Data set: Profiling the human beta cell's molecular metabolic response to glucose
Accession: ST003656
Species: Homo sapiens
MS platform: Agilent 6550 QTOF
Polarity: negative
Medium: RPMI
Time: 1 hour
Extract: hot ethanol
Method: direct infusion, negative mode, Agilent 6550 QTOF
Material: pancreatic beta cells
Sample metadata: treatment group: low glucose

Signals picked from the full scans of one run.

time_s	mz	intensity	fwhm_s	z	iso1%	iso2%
34	374.342	3.2e5	11	-	-	-
34	238.172	2.8e5	9	-	-	-
34	363.055	2.7e5	10	1	9	-
34	240.091	2.4e5	10	-	-	-
34	146.046	2.3e5	11	1	7	-
34	257.057	2.1e5	10	1	10	-
34	405.043	1.9e5	10	1	11	-
34	301.061	1.8e5	11	1	10	-
34	168.028	1.6e5	11	-	-	-
34	513.145	1.5e5	9	-	-	-
34	128.035	1.5e5	10	-	-	-
34	581.147	1.4e5	4	1	18	-
34	555.130	1.3e5	9	1	19	36
34	447.031	1.3e5	9	-	-	-
34	239.166	1.1e5	9	-	-	-
34	242.080	9.0e4	12	-	-	-
34	564.343	8.2e4	10	1	37	-
34	623.135	8.1e4	9	-	-	-
34	757.251	7.8e4	4	-	-	-
34	597.119	7.8e4	9	-	-	-
34	885.548	7.5e4	8	1	54	27
34	385.037	7.4e4	9	-	-	-
34	489.019	7.2e4	9	-	-	-
34	235.075	6.8e4	11	-	-	-
34	210.016	6.0e4	10	-	-	-
34	639.107	6.0e4	9	-	-	-
34	275.047	6.0e4	10	-	-	-
34	102.056	5.8e4	11	-	-	-
34	343.049	5.6e4	10	-	-	-
34	665.123	5.4e4	9	-	-	-
34	417.154	5.4e4	12	-	-	-
34	681.095	4.2e4	9	-	-	-
34	722.511	4.2e4	10	1	45	-
34	723.084	4.1e4	9	-	-	-
34	774.602	4.0e4	7	1	44	-
34	428.107	4.0e4	9	-	-	-
34	427.025	4.0e4	9	-	-	-
34	796.564	3.9e4	12	-	-	-
34	153.869	3.9e4	4	-	-	-
34	222.922	3.8e4	4	-	-	-
34	750.541	3.8e4	9	1	46	-
34	172.036	3.8e4	12	-	-	-
34	707.111	3.6e4	9	-	-	-
34	241.091	3.5e4	10	-	-	-
34	815.211	3.5e4	8	-	-	-
34	207.081	3.4e4	10	-	-	-
34	536.503	3.3e4	10	-	-	-
34	748.526	3.3e4	9	-	-	-
34	252.004	3.2e4	10	-	-	-
34	824.596	3.1e4	13	-	-	-
34	442.997	3.0e4	8	-	-	-
34	175.061	2.9e4	11	-	-	-
34	766.537	2.9e4	8	-	-	-
34	599.115	2.8e4	9	-	-	-
34	820.563	2.8e4	9	1	48	-
34	515.143	2.8e4	8	-	-	-
34	697.066	2.7e4	8	-	-	-
34	778.574	2.7e4	10	-	-	-
34	193.065	2.7e4	10	-	-	-
34	742.537	2.4e4	9	-	-	-
34	561.141	2.4e4	3	-	-	-
34	155.865	2.4e4	7	-	-	-
34	776.559	2.3e4	11	-	-	-
34	765.072	2.3e4	8	-	-	-
34	744.552	2.3e4	10	-	-	-
34	773.532	2.2e4	9	1	68	-
34	822.577	2.2e4	11	-	-	-
34	129.019	2.2e4	10	-	-	-
34	323.065	2.0e4	11	-	-	-
34	862.552	2.0e4	9	-	-	-
34	219.081	1.9e4	11	-	-	-
34	861.547	1.9e4	8	-	-	-
34	788.545	1.9e4	9	-	-	-
34	817.208	1.8e4	6	-	-	-
34	768.547	1.8e4	9	-	-	-
34	804.589	1.7e4	9	-	-	-
34	848.595	1.6e4	4	-	-	-
34	511.001	1.6e4	8	-	-	-
34	747.516	1.6e4	8	-	-	-
34	807.060	1.6e4	8	-	-	-
34	787.544	1.6e4	9	-	-	-
34	273.031	1.5e4	10	-	-	-
34	85.029	1.4e4	12	-	-	-
34	683.092	1.4e4	8	-	-	-
34	132.030	1.4e4	9	-	-	-
34	771.517	1.2e4	4	-	-	-
35	375.249	1.2e6	12	1	19	2
35	191.020	2.2e5	8	1	9	-
35	337.038	2.2e5	9	1	12	34
35	396.226	1.7e5	10	1	25	-
35	379.027	1.6e5	10	-	-	-
35	421.015	1.5e5	9	1	11	27
35	463.003	1.1e5	9	-	-	-
35	197.808	9.1e4	3	-	-	-
35	504.991	8.7e4	9	-	-	-
35	195.811	7.6e4	3	-	-	-
35	546.980	6.6e4	8	-	-	-
35	147.030	5.7e4	9	-	-	-
35	160.842	5.6e4	3	-	-	-
35	162.839	5.5e4	3	-	-	-
35	179.840	5.1e4	6	-	-	-
35	531.007	5.0e4	9	-	-	-
35	438.214	4.8e4	10	1	26	-
35	381.024	4.6e4	9	-	-	-
35	199.805	4.6e4	4	-	-	-
35	181.837	4.5e4	6	-	-	-
35	111.008	3.6e4	9	-	-	-
35	359.020	3.5e4	8	-	-	-
35	655.078	3.0e4	8	-	-	-
35	739.055	2.9e4	8	-	-	-
35	571.104	2.9e4	7	-	-	-
35	317.032	2.8e4	9	-	-	-
35	506.988	2.5e4	8	-	-	-
35	572.995	2.5e4	8	-	-	-
35	225.987	2.3e4	8	-	-	-
35	114.019	2.3e4	9	-	-	-
35	484.985	2.2e4	8	-	-	-
35	657.075	1.9e4	8	-	-	-
35	781.044	1.8e4	7	-	-	-
35	614.983	1.8e4	7	-	-	-
35	741.052	1.7e4	8	-	-	-
35	699.063	1.7e4	8	-	-	-
35	548.976	1.7e4	8	-	-	-
35	59.014	1.5e4	9	-	-	-
35	469.013	1.5e4	8	-	-	-
35	883.534	1.4e4	3	-	-	-
35	131.082	1.3e4	4	-	-	-
35	335.980	1.3e4	8	-	-	-
35	823.032	1.2e4	6	-	-	-
35	174.041	7.6e5	9	1	8	-
35	237.182	6.7e5	11	-	-	-
35	283.264	5.2e5	12	1	20	2
35	188.057	4.9e5	9	1	8	-
35	405.171	2.2e5	12	-	-	-
35	232.082	1.0e5	9	1	13	-
35	130.051	8.1e4	9	-	-	-
35	88.040	4.1e4	9	-	-	-
35	588.967	3.9e4	8	-	-	-
35	630.957	3.6e4	9	-	-	-
35	564.948	2.7e4	7	-	-	-
35	101.024	2.5e4	9	-	-	-
35	454.185	2.3e4	8	-	-	-
35	265.108	2.0e4	10	-	-	-
35	757.022	1.7e4	6	-	-	-
35	500.957	1.7e4	6	-	-	-
35	145.014	1.6e4	9	-	-	-
35	246.908	1.5e4	6	-	-	-
35	132.900	1.5e4	18	-	-	-
35	713.037	1.5e4	6	-	-	-
35	648.924	1.4e4	6	-	-	-
35	706.883	1.4e4	5	-	-	-
35	420.249	1.4e4	5	-	-	-
35	480.868	1.4e4	5	-	-	-
35	288.898	1.3e4	6	-	-	-
35	684.598	1.3e4	4	-	-	-
35	818.546	1.3e4	6	-	-	-
35	361.017	1.2e4	6	-	-	-
36	410.223	1.4e6	11	1	45	60
36	612.345	1.3e6	12	1	52	15
36	295.051	1.3e6	9	1	17	54
36	298.943	8.2e5	7	1	6	6
36	311.024	2.0e5	6	1	10	44
36	353.009	1.6e5	6	1	10	67
36	785.473	1.1e5	6	1	46	42
36	436.986	9.9e4	7	-	-	-
36	410.967	9.2e4	6	-	-	-
36	412.964	8.8e4	6	-	-	-
36	249.080	8.5e4	6	-	-	-
36	572.480	8.0e4	7	1	39	34
36	613.089	7.6e4	7	1	20	70
36	470.923	7.1e4	5	-	-	-
36	454.852	7.1e4	7	-	-	-
36	478.974	6.7e4	8	-	-	-
36	571.164	6.5e4	11	1	31	-
36	452.956	6.4e4	6	-	-	-
36	354.904	6.2e4	7	-	-	-
36	468.926	5.5e4	5	-	-	-
36	412.864	5.4e4	7	-	-	-
36	438.982	5.4e4	7	-	-	-
36	252.831	4.6e4	4	-	-	-
36	89.024	4.6e4	10	-	-	-
36	396.891	4.6e4	7	3	92	-
36	522.959	4.0e4	8	-	-	-
36	538.930	4.0e4	7	-	-	-
36	494.946	4.0e4	6	-	-	-
36	496.941	3.7e4	6	-	-	-
36	472.920	3.6e4	4	-	-	-
36	488.791	3.5e4	6	-	-	-
36	673.045	3.3e4	6	-	-	-
36	502.766	3.3e4	6	-	-	-
36	671.048	3.3e4	6	-	-	-
36	346.856	3.2e4	6	-	-	-
36	514.147	3.1e4	8	-	-	-
36	552.904	3.1e4	6	-	-	-
36	402.819	3.0e4	6	-	-	-
36	414.961	3.0e4	6	-	-	-
36	580.816	3.0e4	6	-	-	-
36	646.927	2.9e4	7	-	-	-
36	465.000	2.7e4	9	-	-	-
36	378.797	2.6e4	5	-	-	-
36	794.546	2.5e4	6	-	-	-
36	682.589	2.4e4	8	1	54	-
36	280.952	2.4e4	6	-	-	-
36	370.979	2.3e4	5	-	-	-
36	416.980	2.3e4	7	-	-	-
36	620.911	2.3e4	6	-	-	-
36	426.940	2.3e4	4	-	-	-
36	830.851	2.3e4	6	-	-	-
36	596.889	2.1e4	6	-	-	-
36	266.805	2.1e4	3	-	-	-
36	336.809	2.1e4	4	-	-	-
36	270.798	2.1e4	3	-	-	-
36	357.003	2.1e4	6	-	-	-
36	230.067	2.1e4	7	-	-	-
36	170.046	2.0e4	9	-	-	-
36	672.944	2.0e4	8	-	-	-
36	568.874	2.0e4	4	-	-	-
36	792.533	1.9e4	7	-	-	-
36	572.868	1.8e4	4	-	-	-
36	403.005	1.8e4	9	-	-	-
36	418.790	1.8e4	4	-	-	-
36	245.043	1.8e4	8	-	-	-
36	484.899	1.8e4	3	-	-	-
36	530.879	1.8e4	3	-	-	-
36	832.847	1.8e4	5	-	-	-
36	446.804	1.7e4	4	-	-	-
36	420.786	1.7e4	4	-	-	-
36	731.004	1.7e4	5	-	-	-
36	526.974	1.7e4	8	-	-	-
36	680.866	1.7e4	4	-	-	-
36	218.103	1.7e4	6	-	-	-
36	606.936	1.6e4	7	-	-	-
36	209.154	1.6e4	10	-	-	-
36	95.952	1.6e4	10	-	-	-
36	426.215	1.6e4	6	-	-	-
36	798.908	1.6e4	6	-	-	-
36	458.969	1.6e4	6	-	-	-
36	788.963	1.6e4	4	-	-	-
36	526.885	1.6e4	3	-	-	-
36	372.872	1.5e4	6	-	-	-
36	772.993	1.5e4	4	-	-	-
36	352.779	1.5e4	3	-	-	-
36	437.953	1.5e4	4	-	-	-
36	325.252	1.5e4	8	-	-	-
36	556.897	1.5e4	4	-	-	-
36	573.101	1.5e4	6	-	-	-
36	460.195	1.5e4	7	-	-	-
36	715.034	1.4e4	4	-	-	-
36	418.976	1.4e4	6	-	-	-
36	464.275	1.4e4	5	-	-	-
36	392.771	1.4e4	3	-	-	-
36	666.450	1.4e4	14	-	-	-
36	456.848	1.4e4	4	-	-	-
36	636.882	1.3e4	4	-	-	-
36	462.775	1.3e4	3	-	-	-
36	770.995	1.3e4	4	-	-	-
36	542.947	1.2e4	5	-	-	-
37	92.928	4.9e5	6	-	-	-
37	215.033	3.5e5	6	1	7	35
37	94.925	3.3e5	6	-	-	-
37	134.895	3.0e5	9	-	-	-
37	955.971	2.1e5	6	1	19	33
37	435.957	1.5e5	7	-	-	-
37	328.888	1.4e5	8	-	-	-
37	312.916	1.3e5	8	-	-	-
37	390.239	1.1e5	8	1	23	-
37	136.892	1.1e5	9	-	-	-
37	270.928	1.0e5	9	-	-	-
37	394.997	9.2e4	8	-	-	-
37	901.363	9.1e4	11	1	58	20
37	135.045	7.9e4	8	-	-	-
37	344.860	7.9e4	7	-	-	-
37	61.988	7.3e4	6	-	-	-
37	322.069	7.3e4	12	-	-	-
37	520.962	7.1e4	8	-	-	-
37	470.824	6.6e4	7	-	-	-
37	437.240	6.5e4	6	1	29	-
37	454.953	6.1e4	6	-	-	-
37	96.922	6.0e4	6	-	-	-
37	421.143	6.0e4	6	1	28	37
37	396.994	5.7e4	7	-	-	-
37	480.970	5.5e4	9	-	-	-
37	386.848	5.2e4	7	-	-	-
37	562.951	5.2e4	8	-	-	-
37	536.933	4.9e4	7	-	-	-
37	401.009	4.9e4	9	-	-	-
37	171.012	4.8e4	6	-	-	-
37	218.895	4.8e4	6	-	-	-
37	486.795	4.7e4	6	-	-	-
37	302.871	4.6e4	7	-	-	-
37	428.836	4.4e4	7	-	-	-
37	234.864	4.1e4	6	-	-	-
37	438.880	3.9e4	7	-	-	-
37	236.861	3.9e4	6	-	-	-
37	76.957	3.9e4	8	-	-	-
37	360.830	3.8e4	6	-	-	-
37	250.834	3.7e4	4	-	-	-
37	135.895	3.7e4	9	-	-	-
37	318.841	3.6e4	6	-	-	-
37	596.788	3.5e4	6	-	-	-
37	554.901	3.4e4	6	-	-	-
37	144.066	3.3e4	9	-	-	-
37	604.939	3.2e4	8	-	-	-
37	578.922	3.2e4	7	-	-	-
37	504.762	3.2e4	5	-	-	-
37	268.802	3.2e4	4	-	-	-
37	628.730	3.1e4	5	3	66	-
37	646.697	3.0e4	5	-	-	-
37	630.726	2.9e4	5	3	68	-
37	570.871	2.9e4	5	-	-	-
37	472.820	2.8e4	6	-	-	-
37	362.827	2.8e4	6	-	-	-
37	368.982	2.8e4	6	-	-	-
37	614.755	2.8e4	6	-	-	-
37	330.885	2.8e4	7	-	-	-
37	528.882	2.7e4	4	-	-	-
37	580.919	2.7e4	6	-	-	-
37	124.966	2.7e4	6	-	-	-
37	486.896	2.6e4	4	-	-	-
37	432.202	2.6e4	6	-	-	-
37	220.891	2.6e4	6	-	-	-
37	444.808	2.6e4	6	-	-	-
37	376.800	2.6e4	5	-	-	-
37	662.668	2.6e4	5	-	-	-
37	320.838	2.6e4	6	3	70	-
37	512.912	2.6e4	5	-	-	-
37	644.701	2.5e4	5	-	-	-
37	520.733	2.5e4	5	-	-	-
37	428.937	2.4e4	4	-	-	-
37	662.899	2.4e4	6	-	-	-
37	304.868	2.3e4	6	-	-	-
37	159.077	2.2e4	12	-	-	-
37	864.789	2.2e4	4	-	-	-
37	688.916	2.2e4	6	-	-	-
37	265.147	2.2e4	6	-	-	-
37	848.818	2.2e4	6	-	-	-
37	510.916	2.2e4	5	-	-	-
37	846.822	2.1e4	5	-	-	-
37	586.842	2.1e4	4	-	-	-
37	678.638	2.1e4	4	-	-	-
37	311.974	2.1e4	9	-	-	-
37	199.038	2.0e4	9	-	-	-
37	749.496	2.0e4	8	-	-	-
37	880.760	2.0e4	4	-	-	-
37	404.816	2.0e4	5	-	-	-
37	394.767	2.0e4	4	-	-	-
37	254.828	2.0e4	4	-	-	-
37	512.812	2.0e4	6	-	-	-
37	334.812	1.9e4	4	-	-	-
37	536.704	1.9e4	3	-	-	-
37	594.893	1.9e4	6	-	-	-
37	518.737	1.8e4	4	-	-	-
37	191.055	1.8e4	6	-	-	-
37	664.664	1.8e4	4	-	-	-
37	622.907	1.8e4	6	-	-	-
37	660.671	1.8e4	3	-	-	-
37	664.896	1.7e4	6	-	-	-
37	456.950	1.7e4	5	-	-	-
37	108.902	1.7e4	4	-	-	-
37	862.793	1.7e4	4	-	-	-
37	179.056	1.7e4	8	-	-	-
37	729.006	1.7e4	4	-	-	-
37	678.869	1.6e4	4	-	-	-
37	648.693	1.6e4	4	-	-	-
37	598.784	1.6e4	4	-	-	-
37	110.899	1.6e4	3	-	-	-
37	882.756	1.5e4	3	-	-	-
37	294.084	1.5e4	11	-	-	-
37	680.635	1.5e4	3	-	-	-
37	720.858	1.5e4	4	-	-	-
37	564.844	1.5e4	4	-	-	-
37	689.018	1.5e4	3	-	-	-
37	418.208	1.5e4	9	-	-	-
37	421.941	1.4e4	7	-	-	-
37	638.878	1.4e4	4	-	-	-
37	168.989	1.4e4	8	-	-	-
37	460.778	1.4e4	4	-	-	-
37	528.784	1.4e4	4	-	-	-
37	617.083	1.3e4	3	-	-	-
38	122.970	6.6e5	7	-	-	-
38	370.876	7.3e4	7	-	-	-
38	286.900	7.2e4	8	-	-	-
38	244.911	6.3e4	8	-	-	-
38	406.174	5.4e4	12	-	-	-
38	123.969	3.8e4	8	-	-	-
38	204.921	2.6e4	7	-	-	-
38	496.840	2.3e4	6	-	-	-
38	814.880	2.2e4	6	-	-	-
38	388.845	2.1e4	6	-	-	-
38	110.975	1.9e4	15	-	-	-
38	260.885	1.8e4	7	-	-	-
38	704.887	1.7e4	6	-	-	-
38	385.166	1.7e4	11	-	-	-
38	554.800	1.5e4	4	-	-	-
38	538.829	1.4e4	5	-	-	-
38	186.952	4.5e5	9	-	-	-
38	228.940	1.5e5	9	-	-	-
38	202.924	1.4e5	9	-	-	-
38	144.963	3.1e4	10	-	-	-
38	380.030	1.8e4	9	-	-	-
